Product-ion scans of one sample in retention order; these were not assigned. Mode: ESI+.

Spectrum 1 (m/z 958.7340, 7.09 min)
{mz:184.073 int:13, mz:185.079 int:4, mz:293.214 int:9, mz:613.488 int:4, mz:631.494 int:16, mz:641.440 int:5, mz:659.451 int:11, mz:762.599 int:9, mz:763.608 int:31, mz:764.611 int:100, mz:823.602 int:3, mz:905.675 int:6, mz:923.698 int:16, mz:958.734 int:83}

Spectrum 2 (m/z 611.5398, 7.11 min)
{mz:67.056 int:1, mz:81.073 int:2, mz:93.075 int:1, mz:95.088 int:1, mz:97.067 int:1, mz:121.103 int:2, mz:135.116 int:2, mz:149.136 int:1, mz:261.259 int:2, mz:264.270 int:1, mz:279.270 int:11, mz:311.259 int:4, mz:312.262 int:4, mz:313.264 int:6, mz:314.273 int:3, mz:337.274 int:4, mz:338.278 int:4, mz:339.279 int:6, mz:340.284 int:3, mz:573.483 int:2, mz:574.495 int:1, mz:575.508 int:1, mz:576.495 int:16, mz:593.540 int:2, mz:593.580 int:1, mz:594.508 int:5, mz:609.587 int:2, mz:611.540 int:100}

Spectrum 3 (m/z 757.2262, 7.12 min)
{mz:107.085 int:7, mz:132.092 int:4, mz:266.290 int:13, mz:267.285 int:19, mz:267.298 int:8, mz:279.262 int:8, mz:361.283 int:15, mz:364.260 int:42, mz:365.269 int:47, mz:389.308 int:89, mz:390.309 int:100, mz:587.526 int:16, mz:612.529 int:4, mz:615.559 int:36, mz:615.598 int:12, mz:616.565 int:54, mz:753.563 int:18}

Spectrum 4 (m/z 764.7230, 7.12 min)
{mz:125.001 int:5, mz:184.075 int:100, mz:185.077 int:46, mz:186.079 int:21, mz:378.277 int:4, mz:387.290 int:8, mz:762.185 int:12, mz:762.605 int:3}

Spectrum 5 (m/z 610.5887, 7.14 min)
{mz:264.267 int:3, mz:311.259 int:15, mz:312.263 int:27, mz:313.265 int:18, mz:337.275 int:15, mz:338.278 int:31, mz:339.281 int:23, mz:573.484 int:3, mz:574.488 int:3, mz:575.494 int:100, mz:592.567 int:7, mz:593.507 int:23}

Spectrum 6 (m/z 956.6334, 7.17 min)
{mz:184.073 int:14, mz:762.601 int:100, mz:956.632 int:22}

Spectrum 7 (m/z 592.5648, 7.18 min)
{mz:252.269 int:4, mz:261.220 int:3, mz:262.226 int:4, mz:264.268 int:12, mz:313.276 int:9, mz:314.279 int:6, mz:335.259 int:6, mz:336.262 int:8, mz:337.276 int:5, mz:338.281 int:5, mz:482.447 int:3, mz:500.453 int:9, mz:518.471 int:4, mz:562.549 int:3, mz:574.488 int:100, mz:574.547 int:4, mz:574.566 int:4, mz:592.568 int:28}

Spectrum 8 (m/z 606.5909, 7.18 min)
{mz:147.114 int:100, mz:447.371 int:58, mz:571.473 int:66, mz:588.588 int:67}

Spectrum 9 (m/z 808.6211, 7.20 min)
{mz:125.001 int:4, mz:166.064 int:1, mz:184.073 int:33, mz:184.856 int:2, mz:506.361 int:2, mz:524.375 int:4, mz:605.546 int:2, mz:625.519 int:1, mz:625.575 int:1, mz:653.546 int:1, mz:667.564 int:6, mz:749.529 int:1, mz:749.584 int:1, mz:788.617 int:22, mz:806.062 int:1, mz:808.614 int:100}

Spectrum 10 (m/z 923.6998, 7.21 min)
{mz:195.037 int:4, mz:277.216 int:9, mz:293.212 int:10, mz:340.296 int:4, mz:391.282 int:3, mz:613.481 int:26, mz:629.475 int:26, mz:643.456 int:37, mz:729.558 int:7, mz:729.584 int:5, mz:905.686 int:97, mz:923.697 int:100}

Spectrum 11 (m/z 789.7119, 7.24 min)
{mz:86.098 int:3, mz:125.000 int:9, mz:184.074 int:100, mz:184.855 int:5, mz:185.075 int:39, mz:525.375 int:3, mz:787.118 int:15}

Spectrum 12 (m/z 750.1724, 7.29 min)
{mz:184.073 int:5, mz:253.251 int:4, mz:296.324 int:4, mz:327.282 int:3, mz:327.305 int:3, mz:579.538 int:100, mz:579.582 int:3, mz:609.536 int:4}

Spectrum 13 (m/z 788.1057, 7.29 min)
{mz:184.074 int:100, mz:185.076 int:12}

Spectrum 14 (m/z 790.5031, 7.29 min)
{mz:184.074 int:100, mz:185.077 int:28, mz:186.078 int:10, mz:605.549 int:10, mz:788.120 int:6, mz:790.504 int:4}

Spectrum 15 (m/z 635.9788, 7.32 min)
{mz:336.261 int:3, mz:337.274 int:27, mz:338.278 int:31, mz:339.290 int:3, mz:340.293 int:4, mz:600.508 int:100, mz:618.517 int:44}

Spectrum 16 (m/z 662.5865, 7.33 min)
{mz:250.251 int:6, mz:252.270 int:4, mz:262.249 int:6, mz:262.258 int:4, mz:264.268 int:31, mz:282.281 int:4, mz:309.301 int:5, mz:337.273 int:5, mz:338.280 int:7, mz:363.292 int:3, mz:600.501 int:4, mz:614.593 int:5, mz:626.583 int:34, mz:627.560 int:5, mz:644.598 int:100, mz:662.578 int:44}

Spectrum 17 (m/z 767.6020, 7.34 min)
{mz:184.072 int:6, mz:280.300 int:4, mz:378.277 int:38, mz:379.281 int:32, mz:389.306 int:77, mz:390.309 int:100, mz:512.312 int:4, mz:513.312 int:5, mz:578.521 int:3, mz:626.559 int:39, mz:749.577 int:6}

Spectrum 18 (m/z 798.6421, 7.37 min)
{mz:184.074 int:9, mz:655.566 int:9, mz:656.570 int:14, mz:657.574 int:100, mz:780.634 int:5}

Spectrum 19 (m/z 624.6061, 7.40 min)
{mz:59.064 int:28, mz:135.117 int:1, mz:252.270 int:2, mz:263.237 int:3, mz:264.269 int:26, mz:282.280 int:4, mz:325.242 int:2, mz:325.277 int:5, mz:326.277 int:9, mz:327.254 int:12, mz:327.282 int:6, mz:337.275 int:5, mz:338.277 int:8, mz:339.280 int:7, mz:341.301 int:2, mz:353.269 int:4, mz:379.286 int:18, mz:381.299 int:2, mz:435.347 int:1, mz:463.381 int:6, mz:491.415 int:1, mz:547.472 int:11, mz:548.542 int:7, mz:588.569 int:3, mz:589.512 int:27, mz:606.579 int:10, mz:607.520 int:9, mz:624.597 int:100}

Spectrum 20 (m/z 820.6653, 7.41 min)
{mz:184.074 int:100, mz:277.220 int:4, mz:293.214 int:5, mz:383.279 int:5, mz:463.306 int:4, mz:491.414 int:27, mz:492.415 int:7, mz:505.394 int:10, mz:521.381 int:8, mz:522.401 int:7, mz:523.386 int:10, mz:531.402 int:8, mz:575.498 int:8, mz:577.518 int:6, mz:603.522 int:9, mz:613.485 int:12, mz:630.484 int:12, mz:631.494 int:14, mz:633.579 int:7, mz:634.587 int:9, mz:635.591 int:70, mz:679.568 int:83, mz:761.543 int:11, mz:762.603 int:14, mz:785.634 int:23, mz:802.652 int:7, mz:803.638 int:15, mz:818.016 int:6}

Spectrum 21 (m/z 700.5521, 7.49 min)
{mz:84.047 int:10, mz:163.170 int:1, mz:245.219 int:1, mz:262.252 int:5, mz:264.268 int:11, mz:285.241 int:1, mz:313.275 int:4, mz:337.275 int:4, mz:362.242 int:2, mz:377.269 int:5, mz:390.291 int:2, mz:409.333 int:2, mz:411.343 int:6, mz:427.344 int:1, mz:455.370 int:3, mz:455.385 int:2, mz:523.468 int:6, mz:525.523 int:3, mz:549.492 int:2, mz:577.521 int:2, mz:599.506 int:28, mz:665.561 int:5, mz:683.513 int:5, mz:683.581 int:8, mz:698.333 int:4, mz:700.547 int:100}

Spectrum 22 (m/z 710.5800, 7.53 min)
{mz:185.132 int:2, mz:203.180 int:6, mz:269.229 int:4, mz:287.237 int:5, mz:297.259 int:2, mz:315.268 int:3, mz:361.274 int:12, mz:363.299 int:3, mz:389.306 int:40, mz:391.322 int:3, mz:411.275 int:5, mz:411.308 int:4, mz:413.317 int:2, mz:415.317 int:3, mz:437.313 int:3, mz:437.334 int:4, mz:439.309 int:2, mz:465.320 int:7, mz:465.366 int:2, mz:467.367 int:2, mz:493.388 int:5, mz:521.453 int:5, mz:549.491 int:17, mz:576.504 int:3, mz:577.506 int:5, mz:675.542 int:8, mz:693.548 int:24, mz:710.574 int:100}

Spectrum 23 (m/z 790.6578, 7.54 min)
{mz:184.074 int:52, mz:185.077 int:11, mz:186.078 int:5, mz:262.253 int:17, mz:264.269 int:21, mz:493.353 int:5, mz:517.355 int:5, mz:575.502 int:6, mz:605.553 int:100, mz:610.591 int:15, mz:612.608 int:5, mz:628.603 int:7}

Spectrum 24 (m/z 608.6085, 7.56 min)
{mz:252.273 int:4, mz:262.256 int:19, mz:264.269 int:32, mz:282.275 int:9, mz:311.267 int:5, mz:313.274 int:14, mz:327.079 int:4, mz:328.086 int:8, mz:337.269 int:21, mz:341.305 int:6, mz:383.135 int:11, mz:383.157 int:7, mz:384.149 int:7, mz:439.200 int:22, mz:440.209 int:27, mz:495.267 int:23, mz:496.207 int:5, mz:496.270 int:100, mz:551.325 int:8, mz:552.331 int:52, mz:560.577 int:6, mz:572.579 int:7, mz:573.486 int:15, mz:573.517 int:4, mz:575.488 int:6, mz:575.510 int:9, mz:590.588 int:61, mz:591.498 int:11}

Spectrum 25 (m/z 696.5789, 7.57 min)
{mz:313.274 int:5, mz:327.078 int:4, mz:337.276 int:6, mz:379.282 int:5, mz:381.301 int:12, mz:383.139 int:8, mz:398.301 int:4, mz:399.302 int:4, mz:405.300 int:3, mz:423.307 int:11, mz:439.200 int:14, mz:495.263 int:22, mz:549.489 int:4, mz:551.329 int:6, mz:575.503 int:100, mz:576.508 int:6, mz:577.511 int:15, mz:581.540 int:4, mz:696.573 int:77}

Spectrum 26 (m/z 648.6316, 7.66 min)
{mz:253.275 int:7, mz:262.252 int:2, mz:264.270 int:16, mz:264.295 int:3, mz:265.272 int:12, mz:266.275 int:9, mz:282.277 int:3, mz:283.285 int:2, mz:284.304 int:3, mz:299.261 int:9, mz:313.275 int:4, mz:327.291 int:11, mz:335.257 int:2, mz:337.273 int:5, mz:353.307 int:5, mz:389.302 int:4, mz:389.324 int:5, mz:612.625 int:5, mz:613.508 int:5, mz:613.545 int:7, mz:618.604 int:3, mz:618.628 int:5, mz:629.596 int:2, mz:630.618 int:72, mz:630.651 int:4, mz:631.529 int:30, mz:648.626 int:100}

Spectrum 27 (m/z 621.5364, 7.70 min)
{mz:252.270 int:15, mz:253.274 int:9, mz:264.270 int:68, mz:265.272 int:48, mz:282.281 int:10, mz:283.284 int:5, mz:337.279 int:4, mz:338.280 int:3, mz:339.287 int:5, mz:340.294 int:5, mz:529.491 int:14, mz:546.497 int:3, mz:547.498 int:8, mz:585.518 int:3, mz:591.592 int:21, mz:602.588 int:4, mz:603.528 int:100, mz:603.592 int:67, mz:621.540 int:12}

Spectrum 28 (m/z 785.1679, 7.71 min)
{mz:184.073 int:5, mz:252.270 int:20, mz:252.288 int:4, mz:253.272 int:5, mz:264.270 int:100, mz:265.273 int:26, mz:266.277 int:9, mz:282.282 int:16, mz:356.361 int:5, mz:393.313 int:5, mz:590.586 int:8, mz:590.606 int:7, mz:591.589 int:5, mz:592.591 int:6, mz:602.586 int:76, mz:603.589 int:18, mz:604.601 int:89, mz:605.608 int:10, mz:606.609 int:14, mz:620.602 int:25, mz:621.610 int:7, mz:622.606 int:23, mz:641.574 int:6, mz:641.589 int:11, mz:642.596 int:4, mz:643.592 int:19, mz:782.655 int:17, mz:783.664 int:6}

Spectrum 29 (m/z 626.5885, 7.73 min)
{mz:250.253 int:3, mz:262.253 int:39, mz:264.270 int:8, mz:280.266 int:5, mz:282.282 int:1, mz:327.291 int:4, mz:328.295 int:5, mz:329.297 int:3, mz:337.271 int:3, mz:338.275 int:4, mz:339.282 int:3, mz:591.526 int:16, mz:596.575 int:2, mz:608.576 int:11, mz:609.530 int:2, mz:624.593 int:1, mz:626.587 int:100}

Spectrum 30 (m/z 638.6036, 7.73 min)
{mz:264.269 int:3, mz:337.276 int:7, mz:338.279 int:13, mz:339.286 int:16, mz:340.294 int:14, mz:341.272 int:8, mz:341.294 int:10, mz:379.286 int:13, mz:561.490 int:7, mz:602.526 int:4, mz:603.528 int:100, mz:620.599 int:8, mz:621.539 int:13}

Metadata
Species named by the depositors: Homo sapiens/Rattus norvegicus
Method: QTOF positive mode
Study: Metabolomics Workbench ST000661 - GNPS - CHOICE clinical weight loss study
